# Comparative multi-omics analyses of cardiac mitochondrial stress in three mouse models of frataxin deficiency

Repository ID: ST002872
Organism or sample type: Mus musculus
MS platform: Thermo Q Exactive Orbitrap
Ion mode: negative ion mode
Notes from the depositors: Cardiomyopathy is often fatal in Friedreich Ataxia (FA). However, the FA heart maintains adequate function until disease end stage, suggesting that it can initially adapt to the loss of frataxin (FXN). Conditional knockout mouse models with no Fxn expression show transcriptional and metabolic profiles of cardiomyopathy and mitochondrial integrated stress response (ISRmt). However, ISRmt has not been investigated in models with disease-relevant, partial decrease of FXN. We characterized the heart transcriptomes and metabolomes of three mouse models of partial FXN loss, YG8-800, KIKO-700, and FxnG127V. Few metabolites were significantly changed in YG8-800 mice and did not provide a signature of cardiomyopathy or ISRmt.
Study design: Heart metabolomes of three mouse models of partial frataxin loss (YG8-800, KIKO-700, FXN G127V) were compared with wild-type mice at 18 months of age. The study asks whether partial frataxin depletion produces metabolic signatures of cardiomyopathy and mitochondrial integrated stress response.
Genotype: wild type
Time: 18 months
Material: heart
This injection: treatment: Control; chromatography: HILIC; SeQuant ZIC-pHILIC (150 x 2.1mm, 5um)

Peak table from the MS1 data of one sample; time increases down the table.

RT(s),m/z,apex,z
1039,177.034,2.8e4,-
1041,143.021,5.1e4,-
1041,116.934,2.7e4,-
1041,352.945,2.3e4,-
1043,141.011,4.3e4,-
1045,368.977,3.0e4,-
1045,492.990,2.2e4,-
1048,213.026,2.4e4,-
1049,387.026,8.2e4,-
1049,142.996,5.8e4,-
1049,534.888,3.0e4,-
1052,391.021,4.0e4,-
1052,109.029,3.7e4,-
1052,452.939,3.6e4,-
1052,172.970,2.4e4,-
1052,181.018,2.0e4,-
1053,119.039,2.8e4,-
1053,296.984,2.4e4,-
1053,450.980,2.2e4,-
1053,119.031,2.0e4,-
1055,146.046,1.3e5,-
1056,145.062,9.7e4,-
1056,167.021,5.3e4,-
1057,112.937,6.0e4,-
1059,516.931,3.2e4,-
1061,263.035,1.8e5,-
1061,119.039,3.0e4,-
1063,232.925,3.0e4,-
1065,204.970,7.2e4,-
1065,141.023,4.3e4,-
1065,141.022,4.0e4,-
1065,177.047,3.3e4,-
1067,116.972,1.0e5,-
1067,176.035,2.8e4,-
1068,134.025,3.0e4,-
1070,150.001,3.0e4,-
1070,219.007,2.5e4,-
1070,92.034,2.4e4,-
1071,223.020,2.9e5,-
1071,143.991,9.2e4,-
1071,214.981,6.8e4,-
1071,345.015,6.0e4,-
1071,469.029,4.0e4,-
1071,118.969,4.0e4,-
1072,263.012,9.2e4,-
1072,328.984,6.1e4,-
1072,261.017,4.2e4,-
1072,410.987,4.2e4,-
1072,438.899,2.3e4,-
1074,181.009,1.4e5,-
1074,232.979,8.6e4,-
1075,141.011,4.6e4,-
1075,299.002,4.2e4,-
1075,177.032,4.1e4,-
1075,127.001,3.8e4,-
1075,374.961,3.5e4,-
1075,119.031,3.2e4,-
1075,162.983,2.1e4,-
1076,305.023,1.6e5,-
1076,246.981,1.2e5,-
1076,256.992,1.1e5,-
1076,180.017,5.8e4,-
1076,370.935,2.1e4,-
1078,113.061,2.7e4,-
1078,111.028,2.0e4,-
1079,146.966,2.8e5,-
1079,137.004,2.1e5,-
1079,135.045,8.4e4,-
1079,416.972,2.4e4,-
1079,144.038,2.0e4,-
1080,150.001,2.9e4,-
1082,283.028,7.3e4,-
1082,365.032,2.9e4,-
1083,88.988,8.2e4,-
1083,103.999,7.7e4,-
1084,103.004,2.1e5,-
1084,149.009,3.5e4,-
1084,148.025,2.9e4,-
1084,118.999,2.4e4,-
1087,174.992,2.6e4,-
1087,138.980,2.5e4,-
1089,154.975,1.0e5,-
1089,160.025,2.2e4,-
1090,236.992,2.8e4,-
1093,153.991,3.9e4,-
1093,124.004,3.8e4,-
1094,181.009,1.5e5,-
1094,156.921,2.3e4,-
1095,260.976,5.3e4,-
1097,282.958,3.1e4,-
1100,122.036,2.9e5,-
1101,201.906,6.6e4,-
1102,124.004,4.8e4,-
1104,161.914,3.9e4,-
1104,186.958,2.8e4,-
1105,142.998,2.0e4,-
1106,159.965,3.0e4,-
1106,301.906,2.1e4,-
1109,181.947,1.7e5,-
1109,176.984,3.8e4,-
1109,393.093,2.7e4,-
1111,94.981,1.7e5,-
1111,194.946,3.3e4,-
1111,171.139,2.9e4,-
1111,118.952,2.5e4,-
1112,139.004,3.3e4,-
1113,255.233,1.1e5,1
1113,214.981,5.3e4,-
1113,283.264,4.6e4,-
1113,216.928,3.6e4,-
1113,135.945,2.1e4,-
1115,157.123,2.0e5,-
1115,137.004,1.4e5,-
1115,191.020,9.4e4,-
1115,101.981,9.2e4,-
1115,250.948,9.0e4,-
1115,219.175,7.1e4,-
1115,263.035,6.6e4,-
1115,346.056,6.4e4,-
1115,172.970,6.2e4,-
1115,328.925,6.0e4,-
1115,256.991,4.8e4,-
1115,119.947,4.7e4,-
1115,426.022,4.4e4,-
1115,174.947,3.9e4,-
1115,173.009,3.9e4,-
1115,183.984,3.6e4,-
1115,188.939,3.6e4,-
1115,395.090,3.5e4,-
1115,200.955,3.4e4,-
1115,263.950,3.0e4,-
1115,227.202,3.0e4,-
1116,143.991,1.2e5,-
1116,115.076,6.5e4,-
1116,204.971,6.3e4,-
1116,199.170,4.6e4,-
1116,166.054,4.2e4,-
1116,249.956,3.2e4,-
1117,74.025,2.7e5,-
1117,142.999,2.8e4,-
1121,124.004,1.2e5,-
1121,178.073,4.1e4,-
1123,133.052,2.9e5,-
1123,179.057,2.9e5,-
1123,121.052,2.7e5,-
1123,160.052,2.5e5,-
1123,133.041,2.4e5,-
1123,176.046,2.4e5,-
1123,149.036,2.3e5,-
1123,132.020,2.1e5,-
1123,162.031,2.1e5,-
1123,114.936,2.1e5,-
1123,205.073,2.0e5,-
1123,232.975,1.9e5,-
1123,177.078,1.7e5,-
1123,249.978,1.7e5,-
1123,187.062,1.7e5,-
1123,159.068,1.6e5,-
1123,192.078,1.5e5,-
1123,108.057,1.4e5,-
1123,141.067,1.4e5,-
1123,159.031,1.2e5,-
1123,116.934,1.1e5,-
1123,209.068,1.0e5,-
1123,126.039,1.0e5,-
1123,188.058,9.7e4,-
1123,138.039,9.3e4,-
1123,201.078,7.1e4,-
1123,160.062,6.7e4,-
1123,157.971,6.3e4,-
1123,142.041,6.1e4,-
1123,291.989,5.7e4,-
1123,230.068,5.0e4,-
1123,191.094,4.7e4,-
1123,161.083,4.7e4,-
1123,165.067,4.6e4,-
1123,204.089,4.2e4,-
1123,222.063,4.0e4,-
1123,147.056,3.9e4,-
1123,172.052,3.7e4,-
1123,195.089,3.7e4,-
1123,179.065,3.6e4,-
1123,236.079,3.6e4,-
1123,125.072,3.4e4,-
1123,234.063,3.3e4,-
1124,77.014,4.5e4,-
1125,116.983,1.9e5,-
1129,172.025,2.7e5,-
1129,118.999,2.5e5,-
1129,148.025,1.9e5,-
1129,234.976,1.9e5,-
1129,143.010,1.8e5,-
1129,160.025,1.8e5,-
1129,124.004,1.7e5,-
1129,187.036,1.6e5,-
1129,146.009,1.3e5,-
1129,188.020,1.0e5,-
1129,107.997,9.7e4,-
1129,175.036,9.3e4,-
1129,131.010,9.2e4,-
